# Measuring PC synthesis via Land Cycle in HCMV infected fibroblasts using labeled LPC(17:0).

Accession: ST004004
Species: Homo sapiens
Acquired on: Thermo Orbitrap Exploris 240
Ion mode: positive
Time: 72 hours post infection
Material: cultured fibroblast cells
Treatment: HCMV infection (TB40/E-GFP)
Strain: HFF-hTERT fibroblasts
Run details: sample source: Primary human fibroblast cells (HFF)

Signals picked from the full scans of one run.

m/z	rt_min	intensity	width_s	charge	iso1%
394.356	5.94	1.6e5	10	2	53
422.327	5.94	1.0e5	3	-	-
401.342	5.95	4.1e5	6	1	25
476.394	5.95	3.1e5	6	-	-
711.876	5.95	2.2e5	4	2	73
443.290	5.95	1.4e5	8	1	34
259.190	5.95	1.3e5	4	-	-
425.324	5.95	1.2e5	5	-	-
560.489	5.95	1.0e5	9	-	-
720.517	5.95	9.7e4	5	-	-
1356.800	5.96	6.0e5	4	1	78
1378.782	5.96	5.5e5	4	1	71
762.564	5.96	5.0e5	7	1	44
700.886	5.96	3.4e5	4	2	73
1373.827	5.96	3.3e5	4	1	89
383.331	5.96	1.7e5	4	-	-
757.596	5.96	1.5e5	4	1	48
423.323	5.96	9.5e4	5	-	-
814.604	5.96	9.3e4	5	1	73
345.336	5.97	7.6e5	4	1	25
414.431	5.97	2.6e5	5	1	27
776.233	5.97	2.0e5	4	1	60
508.188	5.97	1.3e5	4	-	-
362.363	5.97	1.1e5	4	-	-
840.640	5.97	9.8e4	3	-	-
571.397	5.98	4.4e5	4	1	37
366.324	5.98	2.6e5	16	-	-
556.529	5.98	9.1e4	5	-	-
369.352	5.99	2.1e5	4	1	23
566.442	5.99	1.6e5	4	1	35
555.521	5.99	1.3e5	4	-	-
422.374	6.00	6.2e5	4	1	23
384.243	6.00	2.4e5	7	1	21
795.667	6.00	1.2e5	5	1	45
350.342	6.00	1.1e5	4	-	-
476.382	6.00	1.0e5	4	-	-
474.452	6.00	1.0e5	5	-	-
599.346	6.00	1.0e5	4	2	74
606.509	6.00	9.4e4	8	1	38
1197.684	6.01	3.7e5	4	1	60
466.534	6.01	2.3e5	6	1	43
1191.664	6.01	1.5e5	3	-	-
1201.700	6.01	1.0e5	4	1	86
1179.717	6.01	1.0e5	5	1	65
540.426	6.02	2.4e5	4	1	32
442.228	6.03	1.0e5	21	-	-
426.334	6.04	1.8e5	9	1	26
606.449	6.04	1.6e5	9	-	-
254.284	6.05	9.5e5	12	1	18
387.347	6.05	7.7e5	3	1	19
369.336	6.05	7.3e5	4	1	22
750.601	6.05	4.6e5	5	1	43
431.290	6.05	4.0e5	5	1	22
853.709	6.05	3.0e5	4	-	-
797.606	6.05	2.9e5	8	1	48
962.677	6.05	2.0e5	4	-	-
596.488	6.05	1.8e5	3	-	-
404.373	6.05	1.8e5	3	-	-
510.428	6.05	1.8e5	6	-	-
772.548	6.05	1.8e5	12	-	-
615.539	6.05	1.7e5	2	-	-
391.213	6.05	1.6e5	6	-	-
792.575	6.05	1.5e5	5	-	-
996.646	6.05	1.4e5	3	-	-
731.641	6.05	1.3e5	16	-	-
793.577	6.05	1.3e5	2	-	-
755.484	6.05	1.3e5	4	1	48
366.826	6.05	1.2e5	14	-	-
503.414	6.05	1.1e5	4	-	-
765.579	6.05	1.1e5	4	-	-
517.350	6.06	3.2e5	4	-	-
296.331	6.06	2.2e5	4	-	-
746.664	6.06	2.1e5	3	-	-
967.633	6.06	1.7e5	4	-	-
459.200	6.06	1.6e5	6	-	-
383.283	6.06	1.5e5	6	-	-
429.089	6.06	1.3e5	5	-	-
397.415	6.07	6.9e5	6	1	32
1156.738	6.07	3.1e5	5	-	-
422.294	6.07	2.5e5	6	-	-
212.201	6.07	2.2e5	4	-	-
429.373	6.07	2.0e5	4	-	-
329.243	6.07	1.8e5	4	-	-
320.331	6.07	1.5e5	5	-	-
428.311	6.07	1.4e5	6	-	-
323.226	6.07	1.3e5	6	-	-
490.316	6.07	1.3e5	16	-	-
411.395	6.07	1.2e5	4	-	-
421.295	6.07	1.1e5	4	-	-
425.446	6.08	6.9e5	6	1	34
268.264	6.08	5.4e5	4	-	-
282.279	6.08	4.6e5	5	1	26
296.295	6.08	3.7e5	6	1	31
226.217	6.08	3.5e5	4	-	-
495.368	6.08	3.3e5	5	-	-
376.298	6.08	3.1e5	5	1	38
240.232	6.08	2.8e5	4	-	-
1387.842	6.08	2.7e5	4	1	73
593.598	6.08	2.5e5	5	-	-
1178.719	6.08	1.6e5	6	-	-
